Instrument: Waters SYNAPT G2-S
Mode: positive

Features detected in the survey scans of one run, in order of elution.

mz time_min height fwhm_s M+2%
175.039 2.43 1.2e3 5 -
293.042 2.43 1.0e3 6 -
359.168 2.43 9.7e2 6 -
469.074 2.45 5.1e3 7 -
304.121 2.45 2.3e3 5 -
322.132 2.45 1.6e3 5 -
177.127 2.45 1.5e3 4 -
328.184 2.45 1.1e3 9 -
329.153 2.45 1.1e3 9 -
177.055 2.45 7.4e2 8 -
159.117 2.45 5.4e2 30 -
301.071 2.47 7.6e3 4 -
264.121 2.47 6.9e3 5 -
224.128 2.47 5.2e3 5 -
239.126 2.47 2.0e3 6 -
426.176 2.49 4.8e3 4 -
311.184 2.49 1.1e3 8 -
120.081 2.49 1.1e3 8 -
311.148 2.49 8.2e2 5 -
282.181 2.49 4.8e2 6 -
182.129 2.51 4.1e3 3 -
369.152 2.51 3.4e3 4 -
178.086 2.51 3.2e3 9 -
150.092 2.51 2.2e3 8 -
241.105 2.51 1.6e3 9 -
132.081 2.51 1.4e3 9 -
355.173 2.51 1.4e3 5 -
263.089 2.51 1.1e3 5 -
294.055 2.51 9.3e2 6 -
224.091 2.51 7.9e2 6 -
408.163 2.51 6.5e2 6 -
249.149 2.51 5.9e2 41 -
307.151 2.51 5.5e2 4 -
223.096 2.52 2.5e3 5 -
181.086 2.52 2.0e3 4 -
343.137 2.52 1.1e3 12 -
401.180 2.52 1.0e3 5 -
325.176 2.52 7.1e2 6 -
287.056 2.52 6.3e2 6 -
289.106 2.52 4.6e2 6 -
151.076 2.52 4.4e2 7 -
234.149 2.54 7.9e3 4 -
236.147 2.54 3.9e3 6 -
457.110 2.54 2.2e3 6 -
257.108 2.54 1.9e3 5 -
282.131 2.54 1.9e3 3 -
407.087 2.54 1.7e3 8 -
287.092 2.54 1.6e3 4 -
278.109 2.54 1.3e3 3 -
293.146 2.54 1.2e3 3 -
272.092 2.54 7.0e2 4 -
452.156 2.54 6.3e2 5 -
204.102 2.54 4.8e2 8 -
449.108 2.56 8.0e3 4 -
619.162 2.56 5.2e3 4 -
373.147 2.56 4.6e3 4 -
212.128 2.56 4.3e3 3 -
149.060 2.56 4.3e3 4 -
435.128 2.56 3.1e3 4 -
148.039 2.56 2.4e3 6 -
477.103 2.56 2.3e3 4 -
242.139 2.56 2.2e3 9 -
313.160 2.56 1.4e3 5 -
139.112 2.56 8.9e2 5 -
214.114 2.56 8.8e2 4 -
155.107 2.56 8.8e2 8 -
107.049 2.56 7.2e2 6 -
308.151 2.56 7.0e2 5 -
129.070 2.56 6.7e2 6 -
137.060 2.56 5.6e2 16 -
310.133 2.56 5.6e2 6 -
254.103 2.56 4.0e2 13 -
385.146 2.57 5.0e3 5 -
201.112 2.57 1.2e3 5 -
183.102 2.57 1.2e3 6 -
265.104 2.57 8.4e2 4 -
240.159 2.57 8.1e2 4 -
194.118 2.57 5.6e2 11 -
226.144 2.59 3.8e3 4 -
231.102 2.59 8.8e2 10 -
337.164 2.59 6.9e2 13 -
437.141 2.59 6.3e2 8 -
149.014 2.59 4.6e2 28 -
239.090 2.59 4.2e2 7 -
225.110 2.61 1.8e3 3 -
246.113 2.61 1.5e3 5 -
248.127 2.61 1.5e3 5 -
311.145 2.61 5.6e2 15 -
222.961 2.61 4.0e2 9 -
203.143 2.61 3.9e2 5 -
186.091 2.63 2.1e3 3 -
337.212 2.63 1.9e3 3 -
247.133 2.63 7.4e2 9 -
327.122 2.63 7.3e2 7 -
106.992 2.63 6.8e2 27 -
339.179 2.63 6.8e2 6 -
173.081 2.63 5.6e2 8 -
188.071 2.64 5.2e3 6 -
160.076 2.64 3.3e3 3 -
410.180 2.64 2.9e3 4 -
